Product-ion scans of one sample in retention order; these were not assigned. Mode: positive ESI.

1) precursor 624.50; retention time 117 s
m/z | Rel. Int. (%)
----- | -----
612.173 | 32.8
611.183 | 44.4
610.177 | 91.0
430.691 | 23.1
362.935 | 33.6
359.029 | 25.8
357.066 | 26.0
356.068 | 23.7
355.069 | 65.3
315.002 | 28.8
310.873 | 31.7
306.967 | 22.9
304.974 | 41.8
270.975 | 35.6
260.946 | 21.1
256.820 | 44.9
254.821 | 40.5
203.052 | 33.4
191.040 | 28.0
162.047 | 27.3
150.974 | 30.6
135.001 | 100.0

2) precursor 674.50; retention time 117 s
m/z | Rel. Int. (%)
----- | -----
592.844 | 19.9
548.610 | 34.1
538.797 | 21.7
490.658 | 23.5
488.654 | 27.3
429.082 | 23.3
386.076 | 23.4
362.928 | 29.3
359.026 | 50.3
315.001 | 44.5
310.872 | 19.9
308.876 | 35.3
306.972 | 27.4
304.972 | 51.5
270.977 | 35.3
256.819 | 32.2
254.822 | 31.2
203.051 | 30.0
191.038 | 34.4
162.048 | 29.0
150.975 | 38.5
135.001 | 100.0

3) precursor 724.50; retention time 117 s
m/z | Rel. Int. (%)
----- | -----
714.682 | 45.1
710.771 | 30.5
708.792 | 33.6
706.776 | 28.9
592.859 | 36.6
548.610 | 26.9
538.795 | 34.9
480.841 | 31.1
430.703 | 33.8
364.927 | 38.0
362.931 | 34.0
359.029 | 67.1
315.002 | 58.4
306.970 | 46.0
304.975 | 64.9
270.976 | 42.2
250.921 | 31.1
219.026 | 39.7
203.052 | 87.4
191.039 | 53.8
150.977 | 42.3
135.002 | 100.0

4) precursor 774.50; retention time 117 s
m/z | Rel. Int. (%)
----- | -----
740.463 | 60.3
726.493 | 62.0
724.485 | 71.0
722.492 | 61.2
680.502 | 66.5
668.530 | 66.2
666.531 | 92.6
664.524 | 100.0
662.528 | 59.3
608.563 | 90.3
606.566 | 93.9
604.569 | 70.7
564.583 | 65.8
550.616 | 59.6
548.609 | 91.9
546.617 | 63.3
490.654 | 75.7
488.652 | 84.6
432.696 | 70.7
430.690 | 69.9
203.052 | 68.3
135.001 | 57.2

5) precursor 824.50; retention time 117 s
m/z | Rel. Int. (%)
----- | -----
816.414 | 55.2
814.403 | 69.2
811.622 | 53.9
802.409 | 67.4
800.424 | 54.7
784.435 | 59.3
782.451 | 75.5
778.445 | 49.0
772.685 | 57.3
746.503 | 57.5
668.525 | 53.6
666.525 | 51.0
664.529 | 55.7
660.625 | 48.4
548.613 | 50.5
490.653 | 62.9
488.656 | 52.8
359.028 | 56.2
315.002 | 49.6
203.050 | 100.0
150.975 | 52.1
135.000 | 66.1

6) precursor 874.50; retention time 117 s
m/z | Rel. Int. (%)
----- | -----
866.622 | 64.7
862.625 | 62.8
859.853 | 61.0
858.522 | 57.4
856.766 | 65.7
854.593 | 76.3
853.764 | 60.5
852.587 | 64.1
852.471 | 72.8
851.743 | 69.3
850.683 | 85.2
814.375 | 59.3
800.413 | 99.5
798.431 | 70.7
796.430 | 77.2
784.460 | 60.0
782.458 | 94.9
780.452 | 100.0
664.527 | 58.3
359.028 | 67.6
203.050 | 73.8
135.002 | 77.6

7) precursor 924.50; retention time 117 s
m/z | Rel. Int. (%)
----- | -----
924.508 | 52.4
922.764 | 44.8
917.671 | 47.8
915.580 | 59.5
913.661 | 44.5
912.544 | 45.8
911.710 | 48.9
910.581 | 69.7
905.583 | 58.9
904.614 | 74.1
902.557 | 98.9
830.615 | 45.1
814.384 | 43.5
802.415 | 57.0
800.422 | 71.1
798.642 | 49.6
798.416 | 90.2
796.420 | 100.0
788.692 | 48.2
786.457 | 56.6
784.441 | 56.4
782.441 | 62.0

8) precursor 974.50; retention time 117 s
m/z | Rel. Int. (%)
----- | -----
972.309 | 94.4
970.695 | 48.2
970.337 | 41.8
960.337 | 69.6
958.322 | 61.6
957.688 | 49.4
956.354 | 58.7
954.326 | 49.4
953.608 | 44.0
906.552 | 48.1
877.521 | 57.3
856.577 | 46.7
836.502 | 46.0
814.414 | 43.1
800.431 | 80.7
798.433 | 100.0
796.425 | 96.6
786.411 | 42.3
784.446 | 75.4
782.452 | 84.8
780.455 | 81.0
203.051 | 41.4

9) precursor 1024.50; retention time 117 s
m/z | Rel. Int. (%)
----- | -----
1018.276 | 73.2
1016.263 | 46.1
1012.705 | 35.2
1012.259 | 36.5
1004.258 | 45.5
1002.465 | 38.9
1001.080 | 34.8
975.654 | 37.1
854.419 | 34.7
834.504 | 41.6
814.381 | 43.7
802.416 | 38.5
800.416 | 68.5
798.403 | 34.8
796.434 | 62.5
786.446 | 57.3
784.443 | 91.7
782.446 | 100.0
780.442 | 90.8
778.452 | 54.5
714.708 | 36.2
203.053 | 35.1

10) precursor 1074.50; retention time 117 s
m/z | Rel. Int. (%)
----- | -----
1063.442 | 42.4
1062.376 | 42.4
1061.519 | 79.9
1060.559 | 46.2
1058.588 | 63.3
1058.490 | 46.3
1056.536 | 41.9
1055.422 | 50.5
1054.677 | 46.1
1053.675 | 75.6
996.603 | 40.7
972.428 | 48.7
972.287 | 42.5
970.649 | 48.2
954.351 | 52.1
834.500 | 43.2
794.437 | 42.1
782.438 | 100.0
780.451 | 70.8
778.459 | 57.8
383.124 | 57.3
219.024 | 56.8

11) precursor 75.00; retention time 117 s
m/z | Rel. Int. (%)
----- | -----
73.071 | 2.5
72.082 | 6.6
70.066 | 8.3
69.045 | 3.9
69.028 | 1.0
65.039 | 2.0
63.997 | 2.4
62.047 | 2.4
61.040 | 34.5
60.044 | 100.0
59.870 | 1.9
59.857 | 1.2
59.058 | 70.2
58.064 | 10.6
57.055 | 4.6
57.034 | 1.2
56.048 | 6.4
55.054 | 9.1
53.040 | 2.3
53.001 | 4.6
51.023 | 2.1

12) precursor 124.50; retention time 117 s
m/z | Rel. Int. (%)
----- | -----
119.088 | 11.3
118.085 | 91.5
117.068 | 3.9
116.070 | 5.6
114.064 | 11.4
104.105 | 6.0
102.053 | 4.8
84.080 | 43.4
83.060 | 4.5
80.946 | 7.4
73.064 | 3.9
72.080 | 40.6
71.067 | 3.9
70.064 | 50.3
61.038 | 4.7
60.078 | 5.2
60.043 | 12.2
59.071 | 35.6
58.064 | 100.0
57.055 | 6.1
56.049 | 15.6
55.054 | 24.0

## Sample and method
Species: Homo sapiens
Instrument: TripleTOF 5600+
Study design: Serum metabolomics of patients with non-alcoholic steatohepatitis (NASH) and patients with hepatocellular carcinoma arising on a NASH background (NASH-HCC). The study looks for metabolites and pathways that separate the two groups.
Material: serum
Method: SWATH positive mode
Clinical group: NASH with hepatocellular carcinoma
Project: Metabolomics and Lipidomics Screening Reveal Reprogrammed Signaling Pathways toward Cancer Development in Non-Alcoholic Steatohepatitis
